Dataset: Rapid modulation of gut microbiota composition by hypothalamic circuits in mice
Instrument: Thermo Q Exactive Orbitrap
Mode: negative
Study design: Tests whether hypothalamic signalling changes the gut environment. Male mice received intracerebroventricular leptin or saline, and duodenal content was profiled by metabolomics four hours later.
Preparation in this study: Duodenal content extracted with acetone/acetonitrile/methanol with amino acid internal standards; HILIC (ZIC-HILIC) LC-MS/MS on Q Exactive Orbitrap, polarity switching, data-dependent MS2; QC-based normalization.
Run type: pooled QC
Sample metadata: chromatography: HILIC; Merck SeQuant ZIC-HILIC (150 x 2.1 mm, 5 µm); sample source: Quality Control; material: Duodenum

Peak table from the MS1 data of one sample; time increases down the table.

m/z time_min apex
71.0139 9.87 1.6e6
101.0254 9.87 1.5e6
288.1562 9.87 1.2e6
259.1296 9.87 1.1e6
82.9723 9.93 2.1e7
180.0675 9.93 1.4e7
529.2614 9.93 1.2e6
322.1407 9.93 1.2e6
216.0435 9.93 9.8e5
80.9753 9.98 7.9e7
82.9723 9.98 3.1e7
117.0206 9.98 9.8e6
218.9657 9.98 3.9e6
115.0049 9.98 3.7e6
105.0204 9.98 2.4e6
220.9627 9.98 1.2e6
195.0517 9.98 1.1e6
146.0292 9.98 1.1e6
185.0229 9.98 9.6e5
91.0044 10.03 1.5e8
162.0783 10.03 1.4e7
152.0494 10.03 7.1e6
197.8086 10.03 5.2e6
195.8115 10.03 4.3e6
199.8056 10.03 2.4e6
154.0465 10.03 2.3e6
251.1036 10.03 1.1e6
134.0190 10.13 1.9e6
174.0417 10.13 1.8e6
315.1674 10.13 1.2e6
92.0077 10.19 3.9e6
135.0312 10.19 1.4e6
101.0254 10.24 4.3e6
134.0188 10.24 2.2e6
232.9313 10.24 1.0e6
231.9320 10.29 1.2e7
182.9975 10.29 4.8e6
152.9969 10.29 2.4e6
255.8221 10.29 2.4e6
257.8192 10.29 2.2e6
111.0213 10.29 1.9e6
337.0443 10.29 1.3e6
187.9426 10.29 1.1e6
209.0672 10.29 1.0e6
254.9817 10.34 1.1e7
91.0015 10.34 1.4e6
173.0100 10.34 1.4e6
190.0188 10.34 9.9e5
91.0044 10.40 1.9e8
82.9724 10.40 2.9e7
128.0366 10.40 7.9e6
185.0228 10.40 3.2e6
130.0885 10.40 2.5e6
105.0204 10.40 2.0e6
173.0940 10.45 9.5e5
91.0044 10.50 2.0e8
366.0799 10.50 3.8e6
93.0086 10.50 1.8e6
151.0272 10.50 1.2e6
91.0013 10.61 1.2e6
118.9320 10.66 2.4e6
128.9556 10.66 1.0e6
128.9609 10.71 1.9e8
296.8823 10.71 1.9e7
212.9216 10.71 1.5e7
380.8437 10.71 9.4e6
464.8046 10.71 3.7e6
548.7648 10.71 2.0e6
128.9562 10.77 1.1e6
148.0449 10.87 1.6e6
207.9694 10.93 1.1e7
286.9777 10.93 7.1e6
124.0086 10.98 3.3e8
249.0221 10.98 4.6e7
125.0080 10.98 2.5e6
79.9573 10.98 1.7e6
128.0364 11.04 1.8e6
164.0726 11.04 1.5e6
207.0515 11.04 1.1e6
91.0044 11.09 2.1e8
387.1146 11.09 7.7e6
92.0076 11.09 4.9e6
377.0858 11.09 1.5e6
160.0626 11.09 1.3e6
341.1094 11.09 1.0e6
130.0521 11.09 1.0e6
118.0523 11.14 1.0e8
133.0155 11.14 6.0e7
123.0627 11.14 1.3e7
61.9883 11.14 4.2e6
135.0312 11.14 3.6e6
331.1624 11.14 3.4e6
231.9319 11.14 3.0e6
304.1514 11.14 2.5e6
274.1405 11.14 1.6e6
345.1781 11.14 1.5e6
115.0050 11.14 1.4e6
72.0092 11.14 1.1e6
190.0188 11.14 1.1e6
302.1356 11.20 1.0e6
130.0634 11.30 1.3e8
88.0410 11.30 3.1e7
261.1315 11.30 1.5e7
245.0432 11.30 1.3e7
176.0686 11.30 3.3e6
131.0605 11.30 1.3e6
198.0503 11.30 1.1e6
110.9866 11.35 9.8e6
78.9594 11.35 1.4e6
159.0785 11.46 5.3e6
108.0136 11.46 4.5e6
146.0470 11.51 2.4e7
168.0287 11.51 2.1e6
236.0155 11.57 9.0e6
214.0339 11.57 8.6e6
304.0025 11.57 5.3e6
112.9903 11.57 9.4e5
112.9870 11.62 2.3e8
248.9606 11.62 5.5e7
180.9740 11.62 5.2e7
316.9481 11.62 3.4e7
384.9355 11.62 1.8e7
306.0765 11.62 1.1e7
452.9226 11.62 1.0e7
328.0585 11.62 7.8e6
520.9094 11.62 5.9e6
396.0461 11.62 4.7e6
588.8977 11.62 3.7e6
656.8860 11.62 2.1e6
464.0333 11.62 1.7e6
724.8740 11.62 1.3e6
346.0559 11.62 1.1e6
225.0620 11.73 2.2e6
387.1144 11.73 1.3e6
145.0630 11.83 1.7e7
213.0498 11.83 6.7e6
281.0364 11.83 2.6e6
323.0285 11.83 1.1e6
189.0889 11.99 2.2e6
172.0237 11.99 2.2e6
199.0343 11.99 1.4e6
91.0043 12.05 2.1e8
131.0474 12.05 1.9e7
104.0363 12.05 7.8e6
171.0074 12.05 6.0e6
112.0530 12.05 2.2e6
132.0314 12.10 2.0e7
137.0418 12.10 1.6e6
231.0182 12.10 1.2e6
104.0363 12.21 2.5e6
219.0990 12.26 1.7e6
359.1684 12.31 1.1e6
91.0043 12.42 2.0e8
89.0251 12.42 5.5e6
92.0076 12.42 4.7e6
61.9883 12.42 3.3e6
118.0523 12.42 2.2e6
175.0733 12.47 2.2e6
174.0893 12.58 1.2e7
131.0838 12.58 2.8e6
91.0017 12.58 1.5e6
237.0843 12.58 1.2e6
112.0529 12.69 3.2e6
214.0493 12.74 4.7e7
91.0044 12.79 2.0e8
80.9752 12.79 1.0e6
133.0155 12.85 2.1e7
96.9705 12.90 3.6e6
61.9883 12.90 3.5e6
195.0517 12.96 2.1e6
231.9319 12.96 1.6e6
118.0523 13.01 2.0e6
205.0835 13.01 1.7e6
92.0076 13.06 4.6e6
61.9883 13.17 4.2e6
89.0251 13.28 5.7e6
267.1460 13.28 1.2e6
80.9752 13.39 1.1e6
302.1013 13.49 7.1e7
242.0802 13.49 7.5e6
559.2043 13.49 3.8e6
91.0016 13.55 1.4e6
386.0333 13.55 1.1e6
91.0043 13.87 2.1e8
128.0366 13.87 3.1e6
80.9752 13.87 1.4e6
232.0941 13.92 9.5e5
191.0682 13.98 2.1e6
89.0251 14.03 5.7e6
146.9671 14.19 1.7e6
231.9319 14.19 1.5e6
92.0076 14.30 4.7e6
61.9882 14.35 5.0e6
61.9882 14.46 4.2e6
118.0523 14.46 1.5e6
89.0251 14.51 5.9e6
112.0529 14.51 4.2e6
91.0043 14.56 2.1e8
411.1303 14.56 1.3e6
228.0648 14.62 3.2e7
168.0441 14.62 4.8e6
91.0013 14.94 1.6e6
194.9282 15.04 1.0e7
96.9609 15.10 8.8e6
91.0043 15.15 2.2e8
61.9883 15.15 4.8e6
128.0366 15.15 3.4e6
231.9319 15.15 1.3e6
130.0885 15.20 1.1e6
118.0523 15.26 1.5e6
61.9883 15.37 5.0e6
92.0077 15.47 5.0e6
61.9883 15.74 5.4e6
146.9671 15.79 3.0e6
61.9883 15.95 5.5e6
89.0251 15.95 5.4e6
154.0633 16.17 2.2e7
163.0745 16.17 5.3e6
133.0154 16.17 3.2e6
217.0582 16.17 2.4e6
91.0016 16.17 1.7e6
309.1314 16.17 1.2e6
91.0043 16.22 2.2e8
89.0251 16.33 5.7e6
92.0077 16.38 5.2e6
135.0326 16.38 1.5e6
173.1053 16.49 1.2e7
128.0366 16.76 4.3e6
89.0251 16.92 6.4e6
112.0530 16.92 2.7e6
92.0077 17.03 4.9e6
112.0530 17.19 2.3e6
91.0016 17.24 1.7e6
112.0529 17.35 2.6e6
162.8401 17.56 1.3e6
61.9883 17.88 6.2e6
92.0076 17.93 5.0e6
91.0044 18.42 2.2e8
91.0015 18.63 1.6e6
91.0044 18.79 2.1e8
93.0088 18.84 2.1e6
162.8402 19.11 2.7e6
160.8431 19.16 3.0e6
91.0044 19.22 2.3e8
61.9883 19.27 5.8e6
162.8402 19.43 3.4e6
80.9753 19.64 9.7e5
214.8806 19.91 2.6e6
91.0044 19.96 2.3e8
160.8431 20.02 4.3e6
91.0012 20.02 1.7e6
89.0251 20.12 5.4e6
160.8431 20.23 5.7e6
162.8402 20.28 5.1e6
91.0044 20.34 2.4e8
128.0366 20.34 3.6e6
61.9883 20.44 5.5e6
174.9570 20.44 2.7e6
160.8431 20.98 3.9e6
61.9883 21.20 5.6e6
89.0251 21.25 5.4e6
92.0077 21.25 4.8e6
80.9752 21.47 1.4e6
91.0044 21.57 2.3e8
160.8431 21.57 5.4e6
61.9883 21.57 5.2e6
91.0043 21.79 2.2e8
61.9883 21.84 5.7e6
160.8431 21.95 5.3e6
89.0251 22.32 5.6e6
160.8431 22.32 4.5e6
91.0043 22.43 2.4e8
61.9883 22.59 5.5e6
160.8431 22.80 4.3e6
92.0076 23.02 5.2e6
91.0043 23.18 2.3e8
61.9882 23.23 5.9e6
89.0251 23.28 5.5e6
160.8431 23.45 3.9e6
162.8402 23.45 3.6e6
61.9883 23.50 5.6e6
61.9882 23.61 5.4e6
92.0076 23.77 5.9e6
128.0366 23.77 3.1e6
61.9883 23.82 5.8e6
93.0086 23.82 2.4e6
243.8993 23.98 1.6e6
89.0251 24.25 5.1e6
91.0043 24.35 2.3e8
160.8431 24.41 4.3e6
91.0015 24.41 1.9e6
61.9883 24.57 5.9e6
91.0044 24.78 1.9e8
61.9883 24.89 5.8e6
162.8402 24.94 4.3e6
91.0044 24.99 2.2e8
61.9883 25.32 6.4e6
89.0251 25.53 4.6e6
91.0013 25.53 1.6e6
241.8992 25.53 1.1e6
61.9883 25.80 6.7e6
214.8806 25.85 6.1e6
216.8772 25.85 1.8e6
191.8559 25.85 1.2e6
159.8797 25.85 1.0e6
93.0088 25.90 1.9e6
164.8371 25.90 1.8e6
91.0044 26.06 2.1e8
128.0366 26.06 2.5e6
91.0071 26.33 1.4e6
61.9883 26.38 7.5e6
187.8619 26.44 1.3e7
189.8589 26.44 8.1e6
92.0076 26.44 4.6e6
128.0366 26.81 2.3e6
91.0044 26.92 2.0e8
146.9672 27.19 1.2e7
160.8431 27.35 6.3e6
164.8371 27.40 1.8e6
92.0077 27.51 3.7e6
61.9883 27.83 9.5e6
164.8371 27.83 1.9e6
128.0366 27.83 1.6e6
92.0076 27.88 3.8e6
133.0155 27.88 1.1e6
61.9883 28.36 1.0e7
80.9752 28.52 9.8e5
91.0043 28.63 1.4e8
257.8191 28.68 1.2e6
255.8221 28.68 1.1e6
128.0368 28.74 1.4e6
80.9753 29.00 1.0e6
80.9752 29.21 1.2e6
61.9883 29.27 1.1e7
86.0001 29.48 1.1e6
61.9882 29.54 1.0e7
61.9883 29.96 8.7e6
91.0044 30.02 8.8e7
80.9752 30.02 1.3e6
121.9453 30.23 1.1e6
61.9883 30.29 1.0e7
80.9752 30.29 1.3e6
128.0366 30.29 1.2e6
61.9884 30.39 8.2e6
126.9372 30.39 1.3e6
91.0044 30.45 8.5e7
80.9753 30.45 1.4e6
68.9958 30.45 1.1e6
68.9958 30.61 1.1e6
61.9883 31.04 8.2e6
61.9883 31.15 9.0e6
146.9672 31.31 7.1e6
91.0043 31.42 8.1e7
86.0001 31.42 1.6e6
149.9956 31.47 5.8e6
89.0251 31.47 1.6e6
128.0368 31.52 1.1e6
119.9483 31.63 2.4e6
80.9752 31.63 1.2e6
149.9956 31.68 5.7e6
128.0366 31.68 1.2e6
92.0076 31.74 1.9e6
146.9671 32.17 8.2e6
86.0001 32.23 1.5e6
61.9883 32.28 1.0e7
68.9957 32.33 1.1e6
91.0044 32.39 7.9e7
146.9672 32.50 8.5e6
68.9958 32.55 1.0e6
80.9753 32.60 1.2e6
132.8691 32.71 1.1e6
91.0044 32.87 7.6e7
